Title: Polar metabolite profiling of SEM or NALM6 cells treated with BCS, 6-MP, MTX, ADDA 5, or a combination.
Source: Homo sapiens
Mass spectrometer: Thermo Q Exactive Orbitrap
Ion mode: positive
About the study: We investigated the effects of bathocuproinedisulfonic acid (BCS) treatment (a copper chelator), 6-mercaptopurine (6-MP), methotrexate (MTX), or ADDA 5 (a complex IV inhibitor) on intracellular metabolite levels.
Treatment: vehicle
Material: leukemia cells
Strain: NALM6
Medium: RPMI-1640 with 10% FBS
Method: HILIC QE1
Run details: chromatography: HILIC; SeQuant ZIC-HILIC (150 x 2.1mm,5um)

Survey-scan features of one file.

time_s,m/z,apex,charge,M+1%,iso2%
8,124.097,3.7e5,-,-,-
10,192.076,4.4e4,-,-,-
11,84.064,5.7e4,-,-,-
13,133.060,9.8e4,-,-,-
13,152.082,8.4e4,-,-,-
13,139.086,6.1e4,-,-,-
13,164.082,4.7e4,-,-,-
13,183.087,4.6e4,-,-,-
14,124.049,5.8e5,-,-,-
14,76.039,4.7e5,-,-,-
14,101.034,8.0e4,-,-,-
16,73.076,1.4e5,-,-,-
16,163.075,5.2e4,-,-,-
17,124.077,6.1e5,-,-,-
17,82.052,3.5e5,-,-,-
17,98.047,1.6e5,-,-,-
17,302.247,6.9e4,-,-,-
17,164.143,6.4e4,-,-,-
17,117.070,6.3e4,-,-,-
19,142.061,5.0e4,-,-,-
20,75.055,7.0e5,-,-,-
20,135.055,6.1e4,-,-,-
20,330.152,4.9e4,-,-,-
22,144.982,1.9e5,-,-,-
22,154.990,1.4e5,-,-,-
22,220.119,6.0e4,-,-,-
23,113.107,6.9e5,-,-,-
23,124.104,1.4e5,-,-,-
23,74.098,1.3e5,-,-,-
23,146.165,1.1e5,-,-,-
23,436.222,9.8e4,-,-,-
23,158.165,8.7e4,-,-,-
23,665.459,8.1e4,-,-,-
23,196.017,7.5e4,-,-,-
23,152.070,7.5e4,-,-,-
23,125.095,7.2e4,-,-,-
23,451.258,7.1e4,-,-,-
23,136.075,6.6e4,-,-,-
23,610.280,6.4e4,-,-,-
23,210.094,6.3e4,-,-,-
23,363.160,5.9e4,-,-,-
23,178.061,4.8e4,-,-,-
23,166.061,4.0e4,-,-,-
25,196.060,4.1e4,-,-,-
26,74.099,1.5e5,-,-,-
26,315.174,7.7e4,-,-,-
26,166.050,7.3e4,-,-,-
26,112.095,7.2e4,-,-,-
26,243.057,6.8e4,-,-,-
26,308.167,6.5e4,-,-,-
26,75.093,6.5e4,-,-,-
26,155.106,6.2e4,-,-,-
26,130.061,5.7e4,-,-,-
28,484.253,8.8e4,-,-,-
28,245.072,7.8e4,-,-,-
28,449.366,7.7e4,-,-,-
28,187.180,7.2e4,-,-,-
28,512.285,6.0e4,-,-,-
28,237.169,4.9e4,-,-,-
29,124.051,3.7e5,-,-,-
29,146.980,8.1e4,-,-,-
29,124.063,6.3e4,-,-,-
29,91.723,6.3e4,-,-,-
29,167.033,5.2e4,-,-,-
29,154.122,4.8e4,-,-,-
29,211.071,4.8e4,-,-,-
31,124.076,2.4e5,-,-,-
31,102.066,9.9e4,-,-,-
31,100.076,7.5e4,-,-,-
32,126.093,3.2e5,-,-,-
32,104.107,1.0e5,-,-,-
32,205.086,7.0e4,-,-,-
32,114.111,5.3e4,-,-,-
32,140.016,5.0e4,-,-,-
34,82.052,3.0e5,-,-,-
34,453.257,1.7e5,-,-,-
34,278.120,1.7e5,-,-,-
34,313.118,1.4e5,-,-,-
34,385.203,1.3e5,-,-,-
34,123.446,1.0e5,-,-,-
34,124.732,1.0e5,-,-,-
34,300.216,9.6e4,-,-,-
34,415.389,7.4e4,-,-,-
34,88.021,6.6e4,-,-,-
34,280.162,6.4e4,-,-,-
34,353.324,6.4e4,-,-,-
34,302.247,5.6e4,-,-,-
34,172.169,4.5e4,-,-,-
35,111.091,7.4e5,-,-,-
35,680.479,6.3e5,1,48,13
35,663.453,6.2e5,-,-,-
35,533.292,3.7e5,1,35,-
35,438.220,3.1e5,1,27,-
35,254.120,2.9e5,-,-,-
35,450.255,2.1e5,-,-,-
35,764.572,2.0e5,1,63,-
35,236.110,1.0e5,-,-,-
35,354.152,8.7e4,-,-,-
35,427.166,8.1e4,-,-,-
35,425.287,7.3e4,-,-,-
